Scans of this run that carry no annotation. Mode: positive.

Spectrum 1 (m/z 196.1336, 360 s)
150.0916 11
150.1279 3
178.1230 100
196.1335 89

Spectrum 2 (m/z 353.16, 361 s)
109.0650 43
119.0859 46
133.1014 43
145.1015 51
157.1015 40
161.0965 41
164.0709 51
173.0964 43
187.1118 57
215.1074 51
229.1227 62
257.1181 44
258.1127 49
271.1337 40
275.1283 52
289.1440 57
307.1547 49
317.1386 56
318.1357 51
335.1485 79
336.1487 41
353.1584 100

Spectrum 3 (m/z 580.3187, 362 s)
77.0056 11
89.0599 9
95.0161 39
121.0321 7
145.0682 16
147.0475 100
165.0577 10
169.0352 7
189.0941 12
191.0734 28
193.0720 4
195.0507 38
221.0654 7
235.0999 5

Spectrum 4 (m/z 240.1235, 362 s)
120.0811 4
136.0759 11
148.0757 6
166.0865 100
208.0972 47
240.1234 15

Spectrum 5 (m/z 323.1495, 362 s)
107.0858 13
109.0651 18
119.0858 18
131.0858 15
142.0504 15
149.0965 15
157.1015 16
159.1172 18
161.0963 14
164.0709 21
171.1175 13
175.1122 13
203.1067 16
217.1226 18
231.1378 14
245.1173 17
259.1336 18
277.1442 16
287.1648 18
305.1391 23
305.1753 19
323.1480 100

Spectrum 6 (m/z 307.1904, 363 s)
85.0650 19
95.0856 40
99.0806 20
107.0857 18
111.0806 46
113.0962 100
119.0857 45
131.0858 18
147.0806 18
149.0963 18
157.1015 18
159.1172 19
161.0963 20
183.1171 19
187.1119 18
201.1275 26
229.1223 18
259.1694 18
271.1697 18
277.1801 28
289.1439 22
289.1797 28

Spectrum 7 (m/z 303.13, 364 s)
81.0703 3
93.0701 3
97.0649 4
105.0700 4
119.0857 4
133.1014 4
141.0549 5
145.1015 4
157.1014 4
165.0918 3
171.1175 4
183.1178 3
197.1175 4
239.1185 9
241.1346 6
243.1199 5
257.1281 3
257.1544 4
267.1132 68
285.1235 100
285.1491 5
303.1276 10

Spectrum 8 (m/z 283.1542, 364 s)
93.0700 58
95.0857 54
107.0857 58
119.0858 45
121.1014 47
135.1169 62
145.1014 69
149.0963 50
159.1170 46
163.0755 45
163.1120 100
177.0913 52
187.1120 43
191.1073 54
205.0864 53
205.1229 81
219.1381 43
227.1279 83
233.1177 62
265.1430 71
268.9789 49
283.1521 96

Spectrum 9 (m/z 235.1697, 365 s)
81.0702 13
93.0700 9
105.0701 13
107.0858 13
109.0649 11
119.0857 22
123.0806 13
125.0599 25
133.1012 19
135.0806 23
143.0859 10
147.0808 10
147.1171 11
149.0963 19
157.1013 12
161.0964 36
175.1119 22
179.1069 92
189.1276 13
217.1257 12
217.1591 97
235.1693 100

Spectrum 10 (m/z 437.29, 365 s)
81.0701 51
83.0492 52
89.0599 100
95.0493 63
95.0858 62
105.0702 58
107.0858 61
109.0654 59
119.0859 54
121.0648 56
121.1016 52
123.0809 60
133.0860 64
133.1016 51
135.0804 52
149.0960 59
225.1288 56
267.1385 59
271.1332 55
359.1487 58
401.1519 52
419.1643 77

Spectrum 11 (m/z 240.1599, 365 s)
93.0698 5
106.0655 10
107.0858 6
110.0605 5
120.0812 7
133.1013 7
134.0602 19
135.0807 7
136.0757 10
138.0916 54
148.0758 35
165.1276 13
166.0864 35
166.1225 13
176.1069 31
180.1020 100
191.1068 21
208.0978 32
208.1335 99
222.1499 14
223.1333 6
240.1597 35

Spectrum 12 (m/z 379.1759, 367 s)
107.0856 23
109.0650 28
119.0857 25
145.1014 23
157.1015 27
159.0808 24
173.0964 25
213.1281 24
227.1068 23
241.1227 28
255.1385 30
259.1335 24
269.1525 24
273.1495 28
283.1331 28
297.1487 26
301.1437 35
315.1599 33
333.1712 29
343.1550 37
361.1658 59
379.1748 100

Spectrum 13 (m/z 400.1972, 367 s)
217.1225 26
233.1177 100
241.1228 46
255.1380 27
259.1331 39
273.1490 36
283.1330 33
287.1279 43
287.1641 33
301.1437 42
305.1385 44
315.1591 52
319.1541 60
329.1751 32
333.1335 51
337.1646 44
347.1489 56
347.1862 50
351.1444 44
365.1595 88
365.1978 37
383.1702 44

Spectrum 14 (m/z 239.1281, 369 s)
85.0286 69
93.0700 31
95.0857 49
97.0649 40
107.0856 57
109.0649 31
119.0858 37
121.0649 32
125.0963 89
133.1013 42
137.0963 82
139.0755 39
153.0911 36
161.0963 69
163.0758 32
179.0707 29
179.1069 91
193.1227 50
197.1173 28
203.1068 37
221.1178 100
239.1281 85

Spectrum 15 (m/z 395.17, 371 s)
93.0701 26
107.0857 28
109.0650 29
145.1016 30
159.1172 26
215.1074 26
229.1233 31
243.1379 29
257.1177 28
271.1337 38
277.1189 48
289.1444 25
299.1280 29
303.1303 25
313.1432 28
317.1391 32
331.1556 29
349.1660 27
359.1492 32
363.1535 39
377.1606 50
395.1708 100

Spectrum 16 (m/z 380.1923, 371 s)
87.0443 100
105.0548 25
155.0705 92
173.0812 56
191.0917 35
241.1072 7
259.1179 26
277.1283 12

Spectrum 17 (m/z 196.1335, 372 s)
95.0858 4
105.0700 3
136.0759 13
150.0916 10
164.0709 20
164.1068 4
178.1230 100
196.1336 77

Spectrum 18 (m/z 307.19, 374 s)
81.0702 47
85.0651 30
93.0701 29
99.0806 40
107.0858 51
119.0858 94
125.0963 92
131.0858 35
145.1014 32
147.0807 100
157.1016 34
159.0810 36
159.1171 44
173.0966 31
187.1121 36
201.1279 32
213.1281 31
229.1225 31
271.1697 53
289.1442 36
289.1802 67
307.1904 63

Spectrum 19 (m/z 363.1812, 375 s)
81.0702 34
93.0699 24
95.0858 27
107.0858 32
109.1016 27
119.0858 30
156.1027 37
157.1015 28
171.1174 24
192.1024 31
233.1344 29
257.0921 45
271.1059 24
271.1689 30
285.1487 26
299.1009 27
299.1629 47
317.1756 32
327.1595 33
331.1267 32
345.1742 52
363.1809 100

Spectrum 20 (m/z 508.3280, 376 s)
81.0337 2
81.0702 3
82.0654 2
91.0544 2
93.0701 5
95.0493 2
95.0858 2
105.0702 3
107.0859 2
109.0649 3
110.0967 54
119.0858 2
135.0809 2
416.3180 5
434.3277 11
454.2971 2
472.3074 16
473.2208 2
490.3175 58
508.3281 100

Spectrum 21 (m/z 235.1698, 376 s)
81.0702 5
83.0494 6
95.0493 5
105.0701 6
107.0857 7
109.0650 6
119.0858 12
125.0599 20
133.1014 10
135.0806 16
137.0600 5
137.0964 5
149.0965 10
151.1121 5
157.1015 5
161.0964 22
163.1121 10
175.0756 5
175.1119 6
179.1070 84
217.1592 33
235.1696 100

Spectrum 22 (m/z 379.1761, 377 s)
81.0702 33
93.0700 27
107.0856 33
135.0805 28
145.1015 29
151.0762 27
157.1016 31
159.1170 28
171.1171 28
173.0963 27
241.1229 33
255.1387 35
269.1540 36
283.1333 34
287.1646 30
297.1488 29
301.1445 35
315.1596 49
333.1704 29
343.1549 52
361.1661 64
379.1752 100

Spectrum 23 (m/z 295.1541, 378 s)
95.0494 5
99.0443 11
105.0701 5
107.0858 5
111.0807 6
119.0856 6
125.0963 6
127.0392 100
137.0237 5
161.0964 4
175.1120 5
189.0915 5
189.1277 4
203.1071 7
217.1228 7
221.1176 12
231.1383 5
235.1325 4
249.1492 5
263.1285 13
277.1438 7
295.1539 15

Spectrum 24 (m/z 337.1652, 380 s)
93.0699 28
99.0444 33
107.0856 36
119.0858 33
121.1013 29
133.1015 30
145.1015 38
149.0963 30
157.1015 30
159.1174 31
171.1170 28
185.1328 28
199.1121 33
203.1070 28
213.1282 28
217.1223 36
245.1537 34
259.1330 38
273.1494 48
301.1438 40
319.1551 67
337.1648 100

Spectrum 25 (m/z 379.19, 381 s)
210.0912 3
227.1185 6
241.0978 44
255.1134 81
283.1080 100
315.1336 55
347.1592 5
361.1650 3

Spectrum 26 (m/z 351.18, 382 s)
107.0858 30
109.0651 32
119.0858 30
121.1014 31
157.1016 37
159.1171 32
161.0965 29
171.1174 35
173.0966 28
187.1122 29
199.1120 31
245.1175 30
273.1131 31
273.1487 30
287.1646 38
305.1384 32
305.1745 28
315.1595 35
319.1142 43
333.1334 38
333.1706 52
351.1812 100

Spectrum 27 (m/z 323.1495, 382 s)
105.0700 32
109.0650 32
119.0856 36
145.1014 41
149.0237 42
157.1014 36
159.1174 41
161.0966 35
171.1170 39
175.1121 35
199.1122 35
203.1070 45
217.1229 49
231.1384 36
245.1175 53
259.1335 42
259.1696 35
277.1438 34
287.1644 39
305.1384 62
305.1746 56
323.1479 100

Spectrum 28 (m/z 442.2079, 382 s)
109.0650 34
135.0807 97
161.0965 34
203.1076 38
255.1387 32
283.1334 32
301.1442 48
315.1233 35
315.1548 35
329.1383 67
343.1544 41
347.1491 68
357.1330 35
361.1656 52
365.1615 42
375.1445 59
379.1777 66
389.1544 68
389.1976 41
393.1537 68
407.1693 100
425.1836 50

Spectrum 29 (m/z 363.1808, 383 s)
81.0702 85
93.0701 26
95.0857 59
99.0806 100
107.0858 34
109.1014 48
119.0859 18
121.1014 31
123.1170 30
135.1171 23
137.1329 18
149.1331 25
163.1484 20
243.1121 25
257.1537 18
279.2689 25
291.2688 22
299.1646 23
327.1595 21
345.1338 17
345.1710 31
363.1805 56

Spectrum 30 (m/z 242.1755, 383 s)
81.0701 18
83.0858 7
91.0543 7
93.0701 7
95.0856 27
97.0649 8
105.0700 13
119.0857 20
121.1013 9
123.0806 16
133.1013 18
135.1170 10
137.1327 15
147.1170 11
161.1328 100
171.1171 24
178.0865 9
179.1433 61
189.1276 40
207.1383 32
225.1488 17
242.1741 18

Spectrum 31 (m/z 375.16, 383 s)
93.0702 3
107.0856 3
178.0866 9
185.1090 4
199.1243 6
200.0950 7
213.1030 6
227.1193 12
241.0979 4
255.1134 41
265.0496 4
271.1074 4
273.1237 100
283.1080 40
297.1222 5
301.1184 34
315.1328 15
343.1286 13
347.1607 22

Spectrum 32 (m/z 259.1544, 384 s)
79.0545 8
81.0702 6
83.0858 16
93.0701 7
97.1014 69
107.0857 26
109.1014 4
111.0806 3
125.0963 100
135.0806 19
143.1069 3
153.0913 17
157.1226 5
171.1019 12
189.1125 41
203.1281 40
259.1543 43

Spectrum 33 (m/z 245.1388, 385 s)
79.0545 11
81.0701 12
83.0858 23
93.0702 15
97.1014 74
107.0857 31
109.1014 8
121.1012 9
125.0964 100
135.0807 16
143.0858 8
153.0911 11
157.1011 10
167.1072 13
171.1011 20
171.1165 10
185.0962 8
185.1327 9
189.1125 82
195.1022 9
227.1278 50
245.1371 66

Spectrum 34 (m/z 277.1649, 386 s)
79.0546 7
81.0702 8
83.0858 16
93.0701 9
97.1014 69
107.0858 29
109.1015 4
125.0963 100
135.0806 23
145.1014 4
153.0913 19
157.1226 6
171.1017 9
171.1171 4
189.1126 30
203.1280 57
217.1222 4
227.1282 27
231.1386 4
232.1337 6
245.1385 7
259.1543 41

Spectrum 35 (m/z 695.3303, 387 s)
75.0444 16
241.1345 5
253.1343 5
254.1057 5
255.1133 7
255.1495 9
257.0925 8
269.1290 27
271.1079 9
282.1366 5
283.1441 13
297.1598 10
299.1026 13
299.1389 5
315.1704 58
317.1136 100
546.2240 8
571.2585 8
599.2514 41
603.2831 12
613.2662 6
631.2783 50

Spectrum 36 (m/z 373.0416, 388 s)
191.0827 3
197.1078 3
199.0869 13
200.0945 3
214.1104 8
215.1184 100
231.1142 12
245.1296 13
342.0234 5
373.0416 48

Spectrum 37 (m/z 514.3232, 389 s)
81.0702 12
87.0444 9
89.0599 64
99.0443 100
99.0806 22
107.0856 5
114.0916 32
117.0547 5
123.0805 5
133.0862 37
143.1070 8
177.1128 17
195.1227 5
242.1756 18
303.1823 8
355.2596 17
401.1592 5
447.3460 5
461.1737 7
479.1859 4
482.3214 5
497.2955 12

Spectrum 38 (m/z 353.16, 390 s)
93.0701 41
105.0700 39
107.0857 51
109.0650 53
119.0857 43
133.1013 40
159.1172 42
161.0966 41
164.0707 80
173.0963 46
187.1119 47
191.1068 39
215.1074 53
229.1228 51
247.1328 41
275.1280 56
289.1436 42
317.1383 42
317.1751 42
335.1488 58
335.1859 40
353.1580 100

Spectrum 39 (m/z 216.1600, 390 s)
79.0545 3
81.0701 9
93.0700 8
95.0856 4
97.0649 5
97.1013 7
107.0856 4
111.1170 5
121.1013 40
131.0857 4
138.1279 14
139.1119 35
149.0963 11
156.1386 9
166.1228 6
167.1068 3
184.1335 100

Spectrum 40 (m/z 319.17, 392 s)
97.0650 4
138.0914 5
150.0555 3
157.1015 4
159.1171 3
200.1073 6
213.1282 3
214.1232 7
228.1027 5
242.1181 12
243.1508 5
245.1293 40
255.1124 4
259.1431 8
273.1492 4
287.1393 100
301.1440 5
301.1800 3

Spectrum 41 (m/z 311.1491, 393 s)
81.0702 31
93.0700 29
95.0857 29
107.0858 42
109.0649 31
119.0857 30
123.0806 31
125.0963 31
135.0808 28
145.1015 35
159.1172 32
173.0963 39
187.1120 39
191.1069 38
205.1227 60
215.1076 43
233.1177 100
247.1328 31
265.1432 80
279.1221 29
293.1385 34
311.1485 53

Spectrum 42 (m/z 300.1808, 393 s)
85.0287 10
107.0857 8
111.0807 5
113.0599 10
123.0806 5
125.0963 6
129.0548 4
153.0913 5
155.1070 6
163.1121 4
165.0913 4
177.1277 4
181.0863 22
181.1223 10
195.1383 4
205.1227 8
207.1020 10
223.1334 39
225.1126 25
247.1333 7
265.1437 40
283.1542 100

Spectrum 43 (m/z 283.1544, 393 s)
107.0858 49
111.0807 28
113.0600 47
119.0858 17
121.1014 23
123.0806 23
125.0964 100
137.0963 18
139.0392 18
153.0913 21
159.1172 22
163.1121 26
165.0914 19
181.0864 86
181.1223 37
205.1228 34
207.1019 29
219.1383 18
223.1333 71
225.1126 37
265.1437 54
283.1540 29

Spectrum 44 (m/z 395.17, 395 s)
95.0493 30
105.0703 31
107.0857 33
109.0651 31
121.1014 30
133.1015 31
135.0803 32
149.0963 31
157.1016 35
173.0963 32
229.1228 30
243.1383 35
257.1159 30
271.1334 38
285.1491 30
299.1284 45
317.1389 41
331.1548 44
359.1871 30
363.1419 31
377.1553 45
395.1653 100

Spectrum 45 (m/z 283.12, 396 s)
107.0857 3
125.0964 6
161.0712 19
163.1121 3
173.0713 32
191.0819 49
201.1031 6
205.1228 4
216.1262 37
217.1340 26
222.9868 4
223.1324 3
247.1446 100
250.9816 8
265.1437 4
283.1211 48

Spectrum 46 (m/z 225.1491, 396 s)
95.0857 4
99.0442 3
105.0701 6
107.0857 5
109.1014 4
119.0858 6
121.1014 100
123.0806 5
147.0807 4
147.1173 3
149.0964 9
151.0758 3
161.1328 13
165.0914 5
179.1433 9
207.1384 36
225.1486 19

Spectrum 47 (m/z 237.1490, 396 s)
93.0701 3
99.0442 3
105.0701 2
107.0857 3
109.0650 4
119.0857 3
121.0650 5
131.0857 4
133.1014 3
135.0806 5
137.0600 5
139.0756 3
151.0756 3
159.1172 25
161.0964 3
163.0757 8
173.1328 3
177.0915 3
177.1274 8
181.0862 14
219.1384 9
237.1489 100

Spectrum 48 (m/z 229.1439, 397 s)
81.0701 7
83.0857 5
91.0543 4
93.0700 3
95.0856 6
103.0391 5
109.1013 100
111.0805 4
119.0856 9
137.0962 6
155.1068 15
173.1174 27
229.1437 44

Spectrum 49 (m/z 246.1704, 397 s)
91.0544 5
93.0700 4
95.0856 6
97.0649 3
109.1013 34
111.1170 4
119.0857 8
136.1122 5
137.0963 12
154.1229 100
172.1334 10
173.1175 3
228.1598 27
229.1438 17
246.1702 50

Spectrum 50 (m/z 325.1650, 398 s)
81.0702 75
93.0700 61
95.0857 73
107.0858 70
109.0650 68
119.0857 75
121.0651 58
121.1012 57
123.0806 56
127.0756 91
173.0965 72
187.1122 96
201.1275 58
215.1072 70
229.1227 95
233.1177 91
247.1334 81
257.1176 54
275.1282 78
289.1436 100
307.1541 86
325.1641 100

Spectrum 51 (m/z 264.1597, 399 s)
101.0599 4
105.0701 6
108.0811 2
109.0286 7
109.1014 3
122.0968 2
150.0916 10
164.1070 2
173.1179 2
187.1122 2
192.1022 19
194.1544 3
204.1387 8
205.1228 3
210.1129 8
222.1493 23
229.1435 4
232.0971 3
236.1649 10
246.1490 3
247.1338 6
264.1596 100

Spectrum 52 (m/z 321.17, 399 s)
99.0443 33
107.0857 30
109.0650 25
119.0857 30
133.1012 25
135.0805 24
143.0857 32
145.1015 33
157.1014 26
159.1172 28
161.0964 54
173.0963 25
173.1328 28
187.1125 25
201.1274 29
217.1222 26
243.1374 32
257.1541 41
275.1645 30
285.1490 30
303.1594 62
321.1697 100

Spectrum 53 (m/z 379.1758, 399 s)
95.0855 24
107.0856 26
109.1015 22
119.0858 29
135.0806 23
145.1014 26
157.1013 26
161.0963 23
241.1225 26
255.1383 31
269.1552 24
287.0849 59
287.1651 22
301.1436 39
315.0804 56
315.1594 36
333.1700 27
343.1544 28
347.1083 41
347.1530 23
361.1652 37
379.1745 100

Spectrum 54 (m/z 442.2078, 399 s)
107.0856 39
109.0651 36
203.1063 46
287.1293 44
301.1436 38
315.1228 39
315.1593 45
329.1385 61
333.1334 35
347.1494 63
357.1327 40
361.1648 58
365.1595 37
375.1404 46
375.1867 37
379.1740 46
389.1539 64
389.2028 55
393.1534 57
407.1653 100
407.2091 54
425.1801 44

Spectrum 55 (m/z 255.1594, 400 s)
79.0546 36
81.0702 22
83.0494 12
91.0544 15
93.0701 53
95.0857 14
97.0650 18
97.1013 14
107.0857 51
119.0857 14
121.1014 19
135.0807 20
135.1170 100
145.1014 22
163.0757 13
163.1119 22
177.0913 14
181.0863 14
181.1224 20
195.1020 18
223.0974 15
255.1597 38

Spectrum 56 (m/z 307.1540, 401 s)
81.0701 40
93.0700 30
95.0857 38
105.0700 32
107.0857 49
109.1014 31
119.0858 43
121.1014 33
133.1013 35
145.1013 36
151.0757 57
159.1172 39
173.0963 32
187.1118 46
189.1275 30
191.0705 100
229.1226 71
247.1330 88
271.1692 32
289.1440 55
289.1798 55
307.1537 98

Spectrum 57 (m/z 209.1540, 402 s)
81.0702 5
93.0701 7
95.0857 4
105.0701 5
107.0857 11
109.0650 14
109.1014 100
121.1014 10
123.0807 4
127.1118 5
131.0858 6
133.1014 6
135.0806 11
149.0964 12
149.1328 11
151.1121 8
163.1119 6
173.1328 9
177.0909 4
191.1068 4
191.1433 18
209.1524 7

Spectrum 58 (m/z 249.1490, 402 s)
93.0700 8
95.0494 7
105.0701 7
111.0443 8
119.0857 11
133.1013 8
143.0860 7
145.1013 9
147.0808 9
147.1170 7
157.1016 7
161.0963 10
175.0757 11
175.1119 8
189.0911 13
189.1275 12
203.1434 7
207.1381 8
213.1275 8
231.1006 7
231.1378 15
249.1475 100

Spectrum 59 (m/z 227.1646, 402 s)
81.0701 9
85.0650 8
93.0700 17
95.0857 11
97.0649 16
100.1122 8
107.0856 20
109.1014 100
121.1013 22
123.0807 10
127.1119 19
129.0911 13
133.1013 19
135.0806 13
149.0963 11
149.1328 24
167.1069 10
173.1327 11
177.0911 8
191.1434 15
195.1018 18
227.1620 39

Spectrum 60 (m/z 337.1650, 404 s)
81.0702 37
89.0599 43
93.0701 34
95.0858 34
105.0700 35
107.0859 44
109.0649 36
119.0856 34
121.1014 36
145.1016 34
157.1015 36
161.0964 37
171.1170 35
173.0962 32
213.1281 35
217.1232 34
231.1382 35
259.1333 49
273.1490 50
291.1593 35
319.1544 70
337.1632 100

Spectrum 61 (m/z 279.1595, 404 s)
107.0859 4
111.0806 3
119.0858 3
125.0600 4
131.0859 3
135.0808 3
145.1015 3
149.0965 3
153.0550 24
159.1172 4
161.0965 3
167.1072 6
173.0965 3
187.1119 3
201.1280 3
219.1030 3
219.1384 7
237.1491 24
247.1334 4
261.1489 4
261.9928 6
279.1594 100

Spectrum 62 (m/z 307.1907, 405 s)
85.0651 32
95.0858 27
99.0807 81
107.0857 32
109.1014 26
119.0858 33
131.0858 27
145.1015 30
151.0757 38
159.1172 37
171.1173 26
183.1174 26
185.1328 32
187.1122 33
187.1483 27
201.1277 26
229.1231 30
243.1749 28
271.1698 48
289.1442 30
289.1801 58
307.1905 100

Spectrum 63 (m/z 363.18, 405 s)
81.0702 38
93.0701 21
95.0493 22
95.0857 28
105.0699 30
107.0857 25
109.0649 22
109.1013 27
119.0860 27
121.1015 24
145.1018 26
159.1172 21
171.1174 26
173.0969 23
243.1383 25
257.1551 25
285.1494 32
299.1646 38
317.1760 29
327.1600 29
345.1701 60
363.1806 100

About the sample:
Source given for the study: environmental samples
Instrument: Q Exactive
Preparation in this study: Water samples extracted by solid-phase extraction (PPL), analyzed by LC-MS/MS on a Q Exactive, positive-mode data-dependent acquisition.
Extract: solid-phase extraction (PPL)
Material: reef seawater dissolved organic matter (PPL extract)
Setting: coral reef, Moorea
Title: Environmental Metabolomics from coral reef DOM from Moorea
